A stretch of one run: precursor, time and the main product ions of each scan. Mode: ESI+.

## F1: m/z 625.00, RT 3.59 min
112.1123 Th, 4
114.0917 Th, 8
228.1599 Th, 6
231.1859 Th, 7
249.1963 Th, 12
393.2095 Th, 100
394.2273 Th, 61
395.2327 Th, 10
399.1477 Th, 5
407.1884 Th, 17
407.2624 Th, 8
409.1826 Th, 5
479.2838 Th, 5
506.3310 Th, 55
507.3341 Th, 14

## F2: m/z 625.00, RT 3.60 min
114.0915 Th, 6
228.1597 Th, 4
249.1967 Th, 9
393.2094 Th, 100
394.2257 Th, 54
395.2291 Th, 9
407.1887 Th, 11
407.2623 Th, 6
409.1842 Th, 4
479.2829 Th, 4
506.3310 Th, 42
507.3340 Th, 11

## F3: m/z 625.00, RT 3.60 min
114.0917 Th, 5
249.1962 Th, 9
393.2093 Th, 100
394.2243 Th, 43
395.2276 Th, 7
407.1883 Th, 9
407.2617 Th, 5
409.1826 Th, 4
506.3306 Th, 33
507.3338 Th, 8

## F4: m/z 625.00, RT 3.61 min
107.0497 Th, 5
114.0916 Th, 4
249.1964 Th, 11
393.2095 Th, 100
394.2222 Th, 36
395.2253 Th, 6
407.1888 Th, 9
409.1833 Th, 4
506.3311 Th, 30
507.3337 Th, 7

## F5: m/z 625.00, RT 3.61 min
107.0496 Th, 7
167.1177 Th, 6
249.1963 Th, 16
362.2405 Th, 6
393.2091 Th, 100
394.2205 Th, 31
395.2229 Th, 5
407.1888 Th, 9
409.1822 Th, 4
506.3307 Th, 33
507.3338 Th, 9

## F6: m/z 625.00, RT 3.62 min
107.0497 Th, 8
167.1179 Th, 7
249.1965 Th, 20
362.2414 Th, 8
393.2088 Th, 100
394.2200 Th, 27
407.1885 Th, 8
506.3311 Th, 37
507.3339 Th, 10

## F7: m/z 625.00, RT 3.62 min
107.0499 Th, 9
114.0917 Th, 4
167.1182 Th, 8
249.1967 Th, 24
250.1997 Th, 4
362.2414 Th, 11
393.2095 Th, 100
394.2228 Th, 37
395.2260 Th, 6
407.1889 Th, 8
409.1828 Th, 4
506.3312 Th, 38
507.3344 Th, 10

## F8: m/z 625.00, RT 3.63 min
107.0495 Th, 9
167.1179 Th, 6
249.1960 Th, 16
362.2413 Th, 11
393.2092 Th, 100
394.2236 Th, 43
395.2271 Th, 7
407.1886 Th, 8
409.1819 Th, 4
506.3307 Th, 27
507.3339 Th, 7

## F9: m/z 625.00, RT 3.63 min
107.0495 Th, 8
133.0862 Th, 4
249.1966 Th, 9
362.2414 Th, 9
393.2096 Th, 100
394.2246 Th, 33
395.2239 Th, 6
407.1888 Th, 11
409.1827 Th, 5
506.3311 Th, 16
507.3344 Th, 4

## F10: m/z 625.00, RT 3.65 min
107.0495 Th, 6
289.1620 Th, 4
362.2413 Th, 13
393.2093 Th, 100
394.2154 Th, 16
506.3309 Th, 6

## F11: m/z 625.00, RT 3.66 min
77.0390 Th, 4
107.0497 Th, 28
112.1123 Th, 7
114.0919 Th, 7
166.0547 Th, 5
209.1651 Th, 5
213.0916 Th, 4
283.1574 Th, 5
289.1626 Th, 18
303.1427 Th, 4
322.2490 Th, 7
340.2596 Th, 7
362.2417 Th, 46
363.2448 Th, 9
393.2097 Th, 100
394.2159 Th, 19
407.1895 Th, 5
409.1841 Th, 4
493.2990 Th, 5
506.3313 Th, 22
507.3337 Th, 6

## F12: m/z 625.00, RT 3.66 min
77.0388 Th, 12
107.0495 Th, 100
112.1126 Th, 17
114.0917 Th, 15
166.0544 Th, 12
209.1651 Th, 10
213.0912 Th, 14
216.0613 Th, 10
230.1180 Th, 10
283.1570 Th, 9
289.1625 Th, 47
303.1418 Th, 11
322.2495 Th, 14
340.2594 Th, 14
362.2415 Th, 89
363.2448 Th, 17
393.2095 Th, 90
394.2162 Th, 18
413.1635 Th, 9
493.2996 Th, 12
506.3314 Th, 59
507.3326 Th, 14

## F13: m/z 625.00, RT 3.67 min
77.0391 Th, 12
79.0546 Th, 6
107.0496 Th, 100
108.0525 Th, 7
112.1124 Th, 17
114.0919 Th, 12
166.0547 Th, 11
213.0912 Th, 11
216.0612 Th, 8
230.1180 Th, 9
289.1626 Th, 43
303.1425 Th, 10
322.2495 Th, 8
340.2594 Th, 8
362.2419 Th, 50
363.2445 Th, 9
393.2096 Th, 27
394.2182 Th, 6
413.1639 Th, 7
493.2998 Th, 10
506.3317 Th, 53
507.3335 Th, 14

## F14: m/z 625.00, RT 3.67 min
77.0391 Th, 12
79.0545 Th, 6
91.0547 Th, 7
107.0495 Th, 100
108.0521 Th, 7
112.1125 Th, 21
114.0915 Th, 11
135.0452 Th, 7
166.0550 Th, 10
212.0603 Th, 6
213.0913 Th, 10
216.0618 Th, 7
230.1176 Th, 7
289.1624 Th, 48
290.1664 Th, 6
303.1420 Th, 11
362.2414 Th, 31
393.2070 Th, 13
413.1628 Th, 7
493.3001 Th, 15
506.3313 Th, 65
507.3340 Th, 17

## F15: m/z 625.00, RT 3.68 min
77.0387 Th, 12
79.0546 Th, 7
91.0543 Th, 10
107.0493 Th, 94
112.1120 Th, 31
114.0915 Th, 13
135.0440 Th, 12
166.0546 Th, 11
213.0912 Th, 10
216.0616 Th, 7
273.1306 Th, 7
289.1621 Th, 76
290.1656 Th, 10
303.1415 Th, 15
347.1678 Th, 7
362.2406 Th, 18
393.2034 Th, 12
413.1633 Th, 9
421.2772 Th, 8
493.2988 Th, 27
506.3306 Th, 100
507.3331 Th, 26

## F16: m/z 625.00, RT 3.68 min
77.0386 Th, 6
91.0544 Th, 7
107.0494 Th, 43
112.1123 Th, 25
114.0915 Th, 10
135.0444 Th, 9
166.0545 Th, 6
213.0910 Th, 6
273.1305 Th, 7
289.1621 Th, 71
290.1657 Th, 9
301.1253 Th, 5
303.1411 Th, 11
362.2407 Th, 6
393.2027 Th, 9
413.1631 Th, 8
421.2768 Th, 6
484.3489 Th, 5
493.2989 Th, 26
494.3015 Th, 6
506.3306 Th, 100
507.3334 Th, 27

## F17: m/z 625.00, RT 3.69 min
107.0493 Th, 15
112.1123 Th, 14
114.0913 Th, 6
289.1623 Th, 50
290.1657 Th, 6
301.1269 Th, 4
303.1411 Th, 7
393.2029 Th, 5
413.1628 Th, 7
421.2773 Th, 4
484.3495 Th, 4
493.2994 Th, 18
494.3018 Th, 4
506.3307 Th, 100
507.3339 Th, 25

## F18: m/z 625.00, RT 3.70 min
107.0497 Th, 9
112.1124 Th, 12
114.0915 Th, 5
289.1624 Th, 42
290.1661 Th, 5
303.1418 Th, 6
413.1630 Th, 8
493.2997 Th, 12
506.3312 Th, 100
507.3339 Th, 26

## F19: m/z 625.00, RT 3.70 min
107.0495 Th, 8
112.1122 Th, 11
114.0918 Th, 5
289.1622 Th, 40
290.1659 Th, 5
303.1415 Th, 7
347.1674 Th, 4
413.1629 Th, 10
421.2777 Th, 6
429.1572 Th, 4
436.2147 Th, 4
477.2314 Th, 5
493.2992 Th, 10
506.3306 Th, 100
507.3337 Th, 26

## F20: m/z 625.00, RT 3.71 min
107.0497 Th, 10
112.1123 Th, 17
114.0916 Th, 6
289.1624 Th, 47
290.1664 Th, 6
303.1419 Th, 10
347.1677 Th, 7
348.1873 Th, 5
413.1629 Th, 10
421.2787 Th, 10
429.1582 Th, 7
436.2160 Th, 7
477.2306 Th, 7
493.3001 Th, 12
505.2994 Th, 4
506.3312 Th, 100
507.3340 Th, 25
508.3359 Th, 4

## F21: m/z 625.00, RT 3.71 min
107.0498 Th, 15
112.1124 Th, 29
114.0915 Th, 9
123.0919 Th, 4
149.0240 Th, 5
255.0655 Th, 4
289.1625 Th, 64
290.1656 Th, 8
303.1416 Th, 15
347.1677 Th, 9
348.1866 Th, 8
381.1994 Th, 5
413.1634 Th, 9
421.2782 Th, 16
429.1577 Th, 11
436.2153 Th, 11
477.2312 Th, 10
493.2997 Th, 19
494.3028 Th, 5
505.2994 Th, 9
506.3306 Th, 100
507.3336 Th, 26

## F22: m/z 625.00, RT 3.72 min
83.0857 Th, 8
107.0499 Th, 23
112.1123 Th, 63
114.0915 Th, 14
149.0238 Th, 8
255.0659 Th, 11
289.1621 Th, 98
290.1656 Th, 12
303.1418 Th, 18
347.1672 Th, 15
348.1865 Th, 9
413.1626 Th, 7
421.2783 Th, 23
429.1581 Th, 20
436.2153 Th, 19
477.2311 Th, 18
479.3187 Th, 8
493.2993 Th, 38
494.3026 Th, 9
505.2993 Th, 18
506.3303 Th, 100
507.3333 Th, 27

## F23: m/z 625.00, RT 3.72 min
83.0856 Th, 10
107.0494 Th, 22
112.1124 Th, 78
114.0918 Th, 14
123.0913 Th, 9
249.1962 Th, 10
255.0663 Th, 12
289.1622 Th, 100
290.1665 Th, 13
303.1425 Th, 15
347.1677 Th, 12
421.2787 Th, 19
429.1580 Th, 22
436.2156 Th, 22
451.2145 Th, 10
477.2308 Th, 19
479.3195 Th, 10
493.2993 Th, 46
494.3013 Th, 11
505.2993 Th, 18
506.3298 Th, 82
507.3326 Th, 21

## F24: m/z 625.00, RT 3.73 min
83.0858 Th, 10
107.0495 Th, 21
112.1124 Th, 78
114.0914 Th, 14
123.0911 Th, 9
249.1967 Th, 14
255.0667 Th, 10
289.1628 Th, 96
290.1660 Th, 12
303.1418 Th, 11
347.1675 Th, 11
421.2785 Th, 14
429.1581 Th, 24
436.2156 Th, 24
451.2145 Th, 13
477.2306 Th, 18
479.3190 Th, 14
493.2996 Th, 44
494.3024 Th, 11
505.2994 Th, 14
506.3308 Th, 100
507.3338 Th, 27

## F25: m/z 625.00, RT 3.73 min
83.0854 Th, 5
107.0496 Th, 13
112.1123 Th, 43
114.0918 Th, 9
123.0916 Th, 7
249.1964 Th, 12
289.1622 Th, 51
290.1660 Th, 7
303.1414 Th, 6
319.1728 Th, 6
347.1668 Th, 7
421.2782 Th, 7
429.1578 Th, 15
436.2148 Th, 15
451.2148 Th, 10
477.2302 Th, 12
479.3188 Th, 12
493.2989 Th, 26
494.3018 Th, 6
505.2993 Th, 6
506.3305 Th, 100
507.3332 Th, 26

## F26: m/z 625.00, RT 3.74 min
84.0810 Th, 5
107.0496 Th, 14
112.1122 Th, 27
114.0916 Th, 7
123.0910 Th, 6
249.1964 Th, 12
289.1623 Th, 34
290.1660 Th, 4
319.1737 Th, 5
347.1685 Th, 7
363.1977 Th, 5
421.2776 Th, 6
429.1579 Th, 14
436.2155 Th, 15
451.2144 Th, 11
477.2303 Th, 10
479.3185 Th, 10
493.2991 Th, 18
505.2998 Th, 6
506.3306 Th, 100
507.3334 Th, 27
578.3523 Th, 4

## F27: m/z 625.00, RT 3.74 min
84.0814 Th, 6
107.0496 Th, 20
112.1123 Th, 22
114.0918 Th, 7
123.0916 Th, 8
167.1181 Th, 5
249.1965 Th, 15
289.1625 Th, 27
319.1731 Th, 6
347.1682 Th, 10
363.1990 Th, 7
421.2784 Th, 10
429.1583 Th, 16
436.2158 Th, 16
451.2153 Th, 13
477.2313 Th, 13
479.3195 Th, 11
493.2993 Th, 16
505.2999 Th, 7
506.3312 Th, 100
507.3337 Th, 26
578.3535 Th, 5

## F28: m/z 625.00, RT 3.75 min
84.0812 Th, 11
107.0494 Th, 41
112.1124 Th, 27
114.0916 Th, 10
123.0914 Th, 10
149.0243 Th, 8
213.0438 Th, 8
249.1965 Th, 24
289.1622 Th, 29
319.1736 Th, 10
347.1679 Th, 14
363.1987 Th, 11
421.2782 Th, 25
429.1577 Th, 26
436.2150 Th, 23
451.2148 Th, 22
477.2300 Th, 22
479.3193 Th, 12
493.2993 Th, 19
505.2987 Th, 10
506.3307 Th, 100
507.3329 Th, 26

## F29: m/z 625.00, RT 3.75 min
84.0812 Th, 18
107.0495 Th, 100
112.1124 Th, 44
114.0913 Th, 18
123.0908 Th, 22
167.1177 Th, 15
213.0445 Th, 16
249.1967 Th, 49
289.1625 Th, 51
319.1734 Th, 25
347.1681 Th, 27
363.1978 Th, 22
421.2777 Th, 54
429.1585 Th, 65
436.2149 Th, 45
451.2141 Th, 44
477.2303 Th, 52
479.3172 Th, 17
493.2987 Th, 33
505.2992 Th, 16
506.3303 Th, 98
507.3321 Th, 27

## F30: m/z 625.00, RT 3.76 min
84.0814 Th, 17
107.0495 Th, 100
112.1121 Th, 39
114.0916 Th, 17
123.0912 Th, 20
135.0444 Th, 14
138.0917 Th, 16
167.1177 Th, 15
249.1960 Th, 49
289.1619 Th, 45
319.1724 Th, 28
347.1674 Th, 22
362.2409 Th, 24
363.1977 Th, 22
421.2778 Th, 45
429.1574 Th, 94
430.1611 Th, 14
436.2147 Th, 56
451.2135 Th, 46
477.2304 Th, 50
493.2989 Th, 32
506.3289 Th, 42

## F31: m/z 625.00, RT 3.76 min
107.0496 Th, 66
112.1126 Th, 31
114.0916 Th, 13
123.0911 Th, 14
167.1180 Th, 13
209.1071 Th, 12
249.1965 Th, 41
289.1623 Th, 41
319.1734 Th, 26
347.1683 Th, 16
362.2413 Th, 46
363.1990 Th, 22
421.2775 Th, 23
429.1580 Th, 100
430.1620 Th, 15
436.2154 Th, 72
437.2207 Th, 14
451.2143 Th, 39
477.2308 Th, 37
479.3192 Th, 12
493.2993 Th, 25
506.3296 Th, 15

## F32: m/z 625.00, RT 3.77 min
106.0654 Th, 15
107.0497 Th, 39
112.1121 Th, 26
114.0916 Th, 13
123.0916 Th, 16
209.1071 Th, 20
249.1964 Th, 42
289.1623 Th, 43
319.1727 Th, 23
347.1680 Th, 19
362.2415 Th, 90
363.1990 Th, 22
363.2440 Th, 16
421.2778 Th, 13
429.1577 Th, 91
430.1606 Th, 14
436.2152 Th, 100
437.2202 Th, 20
451.2145 Th, 41
477.2303 Th, 27
479.3203 Th, 13
493.2991 Th, 27

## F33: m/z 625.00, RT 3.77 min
106.0656 Th, 16
107.0497 Th, 16
112.1123 Th, 17
114.0918 Th, 10
123.0916 Th, 11
209.1081 Th, 22
249.1970 Th, 27
289.1623 Th, 26
319.1736 Th, 10
333.1879 Th, 9
340.2596 Th, 11
347.1678 Th, 14
362.2415 Th, 100
363.1985 Th, 14
363.2443 Th, 18
429.1581 Th, 42
436.2155 Th, 64
437.2234 Th, 16
451.2144 Th, 32
477.2308 Th, 10
479.3196 Th, 9
493.2997 Th, 19

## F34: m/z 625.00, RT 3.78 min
106.0655 Th, 17
107.0494 Th, 6
112.1122 Th, 12
114.0915 Th, 7
123.0915 Th, 8
209.1075 Th, 22
249.1963 Th, 18
289.1618 Th, 12
322.2484 Th, 7
333.1878 Th, 7
340.2585 Th, 11
347.1681 Th, 12
362.2411 Th, 100
363.1973 Th, 10
363.2442 Th, 18
429.1577 Th, 16
436.2150 Th, 30
437.2295 Th, 14
451.2145 Th, 28
452.2182 Th, 6
479.3177 Th, 6
493.2984 Th, 16

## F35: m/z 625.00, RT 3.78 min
84.0813 Th, 6
106.0654 Th, 18
112.1123 Th, 10
114.0916 Th, 7
123.0907 Th, 9
209.1076 Th, 23
249.1963 Th, 16
283.1567 Th, 6
289.1614 Th, 6
322.2488 Th, 7
333.1877 Th, 6
340.2591 Th, 11
347.1673 Th, 12
362.2413 Th, 100
363.1968 Th, 10
363.2442 Th, 19
429.1592 Th, 6
436.2153 Th, 14
437.2335 Th, 20
451.2148 Th, 32
452.2180 Th, 7
493.2990 Th, 20

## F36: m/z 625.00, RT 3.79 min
84.0810 Th, 5
106.0651 Th, 19
112.1121 Th, 9
114.0917 Th, 6
123.0913 Th, 10
209.1076 Th, 26
249.1964 Th, 15
322.2491 Th, 8
333.1882 Th, 5
340.2593 Th, 10
347.1680 Th, 10
362.2413 Th, 100
363.1979 Th, 9
363.2438 Th, 18
436.2148 Th, 6
437.2352 Th, 36
438.2395 Th, 7
451.2146 Th, 42
452.2186 Th, 9
465.1947 Th, 5
493.2996 Th, 28
494.3026 Th, 6

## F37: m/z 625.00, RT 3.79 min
106.0655 Th, 21
112.1122 Th, 9
114.0915 Th, 6
123.0914 Th, 13
167.1180 Th, 6
209.1073 Th, 29
249.1962 Th, 19
283.1576 Th, 6
322.2490 Th, 8
333.1882 Th, 6
340.2591 Th, 11
347.1671 Th, 9
362.2411 Th, 100
363.1977 Th, 7
363.2445 Th, 19
437.2353 Th, 67
438.2388 Th, 13
451.2148 Th, 52
452.2184 Th, 10
465.1941 Th, 6
493.2995 Th, 31
494.3016 Th, 7

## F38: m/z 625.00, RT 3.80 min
106.0655 Th, 20
112.1123 Th, 8
114.0916 Th, 6
123.0915 Th, 15
151.1233 Th, 5
167.1178 Th, 7
205.1702 Th, 6
209.1075 Th, 28
249.1964 Th, 24
322.2490 Th, 8
333.1882 Th, 8
340.2590 Th, 11
347.1680 Th, 9
362.2414 Th, 98
363.1964 Th, 6
363.2436 Th, 18
437.2357 Th, 100
438.2392 Th, 20
451.2148 Th, 46
452.2186 Th, 9
493.2993 Th, 24
494.3026 Th, 5

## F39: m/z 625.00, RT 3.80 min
106.0655 Th, 15
112.1121 Th, 6
114.0915 Th, 4
123.0915 Th, 10
133.0865 Th, 5
151.1230 Th, 5
167.1177 Th, 7
205.1702 Th, 4
209.1076 Th, 20
249.1964 Th, 24
322.2488 Th, 7
333.1888 Th, 7
340.2591 Th, 9
347.1678 Th, 6
362.2414 Th, 82
363.2441 Th, 16
437.2356 Th, 100
438.2391 Th, 19
451.2150 Th, 28
452.2193 Th, 5
453.2107 Th, 5
493.2995 Th, 13

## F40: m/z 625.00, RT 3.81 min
106.0654 Th, 11
112.1123 Th, 5
123.0916 Th, 7
133.0858 Th, 4
151.1231 Th, 5
167.1179 Th, 7
209.1075 Th, 15
249.1964 Th, 24
250.1993 Th, 4
322.2488 Th, 7
333.1886 Th, 6
340.2596 Th, 10
362.2411 Th, 81
363.2440 Th, 16
437.2354 Th, 100
438.2391 Th, 19
451.2146 Th, 19
453.2102 Th, 5
493.2990 Th, 8

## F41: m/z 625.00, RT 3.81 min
106.0654 Th, 8
112.1122 Th, 5
123.0919 Th, 5
133.0865 Th, 4
167.1179 Th, 6
209.1076 Th, 12
249.1964 Th, 20
322.2487 Th, 7
333.1881 Th, 4
340.2593 Th, 9
362.2413 Th, 76
363.2440 Th, 15
437.2356 Th, 100
438.2391 Th, 19
451.2148 Th, 14
453.2101 Th, 5
493.2993 Th, 7

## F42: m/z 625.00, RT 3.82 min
106.0655 Th, 7
133.0861 Th, 4
167.1178 Th, 4
209.1078 Th, 10
249.1965 Th, 14
322.2487 Th, 5
340.2596 Th, 7
362.2413 Th, 62
363.2445 Th, 12
437.2355 Th, 100
438.2394 Th, 19
451.2150 Th, 12
453.2100 Th, 5
493.2989 Th, 6

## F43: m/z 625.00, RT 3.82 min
106.0654 Th, 7
133.0858 Th, 4
209.1078 Th, 10
249.1967 Th, 9
283.1573 Th, 4
340.2593 Th, 5
362.2411 Th, 45
363.2444 Th, 9
437.2360 Th, 100
438.2385 Th, 20
451.2148 Th, 11
453.2104 Th, 5
493.2984 Th, 5

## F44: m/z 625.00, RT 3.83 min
106.0654 Th, 7
133.0859 Th, 4
175.0393 Th, 4
209.1076 Th, 9
249.1965 Th, 5
362.2412 Th, 25
363.2442 Th, 5
437.2357 Th, 100
438.2389 Th, 20
451.2148 Th, 9
453.2101 Th, 4

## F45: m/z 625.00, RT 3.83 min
106.0654 Th, 9
133.0861 Th, 4
209.1073 Th, 11
249.1967 Th, 4
283.1576 Th, 4
362.2412 Th, 12
437.2354 Th, 100
438.2389 Th, 20
451.2151 Th, 10
453.2099 Th, 5

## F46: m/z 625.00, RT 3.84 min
106.0652 Th, 12
209.1076 Th, 16
223.1234 Th, 4
283.1568 Th, 4
362.2407 Th, 5
437.2354 Th, 100
438.2403 Th, 15
451.2147 Th, 9
453.2097 Th, 5

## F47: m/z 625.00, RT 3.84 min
106.0653 Th, 17
133.0861 Th, 5
209.1075 Th, 22
223.1230 Th, 4
437.2355 Th, 100
438.2402 Th, 15
451.2145 Th, 8
453.2090 Th, 5

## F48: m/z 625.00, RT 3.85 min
106.0653 Th, 16
133.0859 Th, 5
209.1075 Th, 21
437.2357 Th, 100
438.2384 Th, 17
451.2145 Th, 8
453.2095 Th, 6

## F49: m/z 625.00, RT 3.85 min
106.0653 Th, 10
133.0859 Th, 4
209.1074 Th, 13
437.2353 Th, 100
438.2391 Th, 17
451.2143 Th, 7
453.2093 Th, 5

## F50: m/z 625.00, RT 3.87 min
91.0544 Th, 10
106.0651 Th, 9
112.1120 Th, 10
114.0914 Th, 9
149.0232 Th, 6
165.1015 Th, 6
167.1180 Th, 7
209.1072 Th, 11
249.1961 Th, 14
283.1578 Th, 8
347.1675 Th, 8
362.1593 Th, 6
392.1704 Th, 8
395.2148 Th, 7
437.2350 Th, 100
438.2387 Th, 20
443.1731 Th, 24
451.2145 Th, 9
459.1670 Th, 8
507.3148 Th, 23
592.3671 Th, 8
619.4144 Th, 12

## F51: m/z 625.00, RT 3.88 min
91.0544 Th, 35
112.1121 Th, 26
114.0915 Th, 29
149.0237 Th, 19
165.1022 Th, 19
167.1183 Th, 18
249.1962 Th, 36
259.1514 Th, 17
283.1573 Th, 22
347.1678 Th, 23
362.1602 Th, 23
392.1703 Th, 26
395.2151 Th, 23
437.2355 Th, 100
438.2391 Th, 21
443.1734 Th, 47
459.1678 Th, 27
480.2665 Th, 18
507.3149 Th, 74
508.3169 Th, 16
592.3668 Th, 20
619.4148 Th, 39

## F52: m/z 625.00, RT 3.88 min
91.0545 Th, 58
112.1125 Th, 33
114.0915 Th, 38
149.0235 Th, 26
165.1019 Th, 27
167.1181 Th, 21
249.1965 Th, 46
259.1523 Th, 22
273.1317 Th, 20
283.1575 Th, 25
347.1671 Th, 31
362.1601 Th, 35
392.1701 Th, 38
395.2155 Th, 34
437.2348 Th, 42
443.1729 Th, 34
459.1684 Th, 37
480.2658 Th, 23
507.3148 Th, 100
508.3178 Th, 25
592.3674 Th, 23
619.4142 Th, 53

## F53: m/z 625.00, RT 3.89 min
91.0545 Th, 52
112.1121 Th, 29
114.0914 Th, 36
149.0239 Th, 24
165.1019 Th, 25
167.1177 Th, 20
249.1962 Th, 43
259.1519 Th, 22
283.1565 Th, 23
335.1935 Th, 16
347.1673 Th, 22
362.1596 Th, 39
392.1701 Th, 37
395.2155 Th, 34
459.1680 Th, 39
480.2654 Th, 22
505.2987 Th, 20
507.3149 Th, 100
508.3168 Th, 26
592.3667 Th, 21
619.4151 Th, 52
620.4169 Th, 18

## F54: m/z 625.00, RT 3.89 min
91.0543 Th, 50
112.1121 Th, 27
114.0914 Th, 32
149.0235 Th, 28
165.1022 Th, 23
167.1176 Th, 24
249.1962 Th, 56
259.1526 Th, 23
283.1561 Th, 20
347.1673 Th, 16
362.1596 Th, 45
392.1704 Th, 37
395.2151 Th, 35
459.1685 Th, 39
480.2633 Th, 19
505.2985 Th, 16
507.3145 Th, 100
508.3169 Th, 26
521.2579 Th, 17
592.3670 Th, 17
619.4150 Th, 55
620.4172 Th, 18

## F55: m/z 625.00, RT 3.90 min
91.0543 Th, 41
112.1124 Th, 24
114.0916 Th, 27
149.0238 Th, 27
165.1012 Th, 15
167.1178 Th, 31
249.1961 Th, 66
259.1522 Th, 18
283.1569 Th, 18
329.1534 Th, 14
333.1889 Th, 14
351.1358 Th, 15
362.1592 Th, 45
374.1604 Th, 13
392.1703 Th, 36
395.2151 Th, 30
459.1683 Th, 32
507.3148 Th, 100
508.3176 Th, 28
521.2580 Th, 20
619.4146 Th, 54
620.4174 Th, 17

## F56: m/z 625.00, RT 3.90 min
69.0450 Th, 12
91.0546 Th, 29
112.1125 Th, 18
114.0920 Th, 20
149.0233 Th, 21
167.1182 Th, 31
249.1966 Th, 67
259.1522 Th, 12
283.1570 Th, 13
333.1889 Th, 12
362.1602 Th, 42
374.1607 Th, 11
392.1710 Th, 27
395.2149 Th, 23
459.1685 Th, 23
480.2527 Th, 14
507.3151 Th, 100
508.3177 Th, 24
520.3457 Th, 12
521.2575 Th, 16
619.4153 Th, 41
620.4184 Th, 13

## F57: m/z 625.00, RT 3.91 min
91.0543 Th, 20
112.1123 Th, 13
114.0916 Th, 14
149.0235 Th, 16
167.1176 Th, 22
249.1966 Th, 49
250.1985 Th, 9
259.1526 Th, 9
283.1570 Th, 10
333.1889 Th, 12
362.1600 Th, 34
392.1709 Th, 19
395.2154 Th, 17
459.1685 Th, 14
480.2514 Th, 13
507.3148 Th, 100
508.3178 Th, 26
520.3458 Th, 11
521.2565 Th, 12
584.4381 Th, 8
619.4143 Th, 29
620.4178 Th, 10

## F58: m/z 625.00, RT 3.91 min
91.0545 Th, 20
112.1122 Th, 10
114.0916 Th, 13
149.0234 Th, 14
167.1178 Th, 16
249.1967 Th, 36
250.1988 Th, 6
259.1524 Th, 8
283.1569 Th, 7
333.1884 Th, 14
362.1602 Th, 33
363.1636 Th, 7
392.1708 Th, 15
395.2155 Th, 17
459.1692 Th, 12
480.2518 Th, 14
507.3153 Th, 100
508.3185 Th, 27
520.3462 Th, 9
521.2578 Th, 11
619.4151 Th, 27
620.4175 Th, 8

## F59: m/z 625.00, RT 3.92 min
91.0544 Th, 28
112.1123 Th, 11
114.0917 Th, 14
149.0235 Th, 13
165.0700 Th, 7
167.1177 Th, 10
249.1964 Th, 22
259.1526 Th, 8
333.1886 Th, 21
362.1600 Th, 37
363.1638 Th, 8
392.1716 Th, 14
395.2151 Th, 24
459.1686 Th, 14
480.2538 Th, 18
507.3152 Th, 100
508.3175 Th, 25
520.3460 Th, 9
521.2571 Th, 11
584.4371 Th, 6
619.4147 Th, 28
620.4179 Th, 9

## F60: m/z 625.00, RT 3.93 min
91.0543 Th, 46
112.1123 Th, 15
114.0914 Th, 19
149.0233 Th, 16
165.0700 Th, 13
228.1594 Th, 10
249.1959 Th, 14
259.1522 Th, 9
333.1882 Th, 29
362.1595 Th, 47
363.1629 Th, 10
380.1704 Th, 9
392.1711 Th, 14
395.2149 Th, 45
459.1681 Th, 24
480.2510 Th, 23
507.3148 Th, 100
508.3173 Th, 26
521.2573 Th, 14
584.4370 Th, 10
619.4150 Th, 44
620.4177 Th, 14

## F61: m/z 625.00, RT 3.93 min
91.0545 Th, 63
112.1122 Th, 18
114.0914 Th, 24
149.0235 Th, 19
165.0697 Th, 16
228.1597 Th, 14
333.1881 Th, 37
362.1596 Th, 56
363.1636 Th, 12
380.1702 Th, 11
392.1714 Th, 13
395.2149 Th, 68
396.2185 Th, 13
447.1829 Th, 15
459.1680 Th, 43
480.2485 Th, 25
507.3152 Th, 100
508.3174 Th, 24
521.2568 Th, 18
584.4379 Th, 14
619.4149 Th, 69
620.4170 Th, 22

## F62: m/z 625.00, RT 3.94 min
91.0543 Th, 56
112.1121 Th, 22
114.0914 Th, 28
149.0236 Th, 20
165.0698 Th, 17
228.1596 Th, 15
333.1882 Th, 42
362.1597 Th, 62
395.2149 Th, 73
396.2182 Th, 14
408.2465 Th, 16
447.1829 Th, 20
454.2433 Th, 13
459.1682 Th, 57
480.2452 Th, 26
507.3148 Th, 100
508.3178 Th, 26
521.2571 Th, 21
584.4382 Th, 14
592.3671 Th, 14
619.4151 Th, 91
620.4177 Th, 30

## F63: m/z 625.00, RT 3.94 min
91.0545 Th, 37
112.1122 Th, 22
114.0915 Th, 26
149.0234 Th, 20
333.1884 Th, 50
347.1679 Th, 13
362.1597 Th, 58
363.1632 Th, 12
395.2151 Th, 61
396.2188 Th, 12
408.2465 Th, 18
447.1824 Th, 18
454.2429 Th, 12
459.1682 Th, 49
480.2434 Th, 22
495.2404 Th, 14
507.3151 Th, 100
508.3181 Th, 25
521.2570 Th, 23
592.3679 Th, 16
619.4148 Th, 91
620.4182 Th, 30

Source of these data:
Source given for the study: cover crops
Preparation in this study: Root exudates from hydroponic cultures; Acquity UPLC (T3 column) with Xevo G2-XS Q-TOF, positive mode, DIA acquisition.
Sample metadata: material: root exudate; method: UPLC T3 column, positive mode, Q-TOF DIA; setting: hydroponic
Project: CoverCrop RootExudates LCMS/MS DIA
Accession: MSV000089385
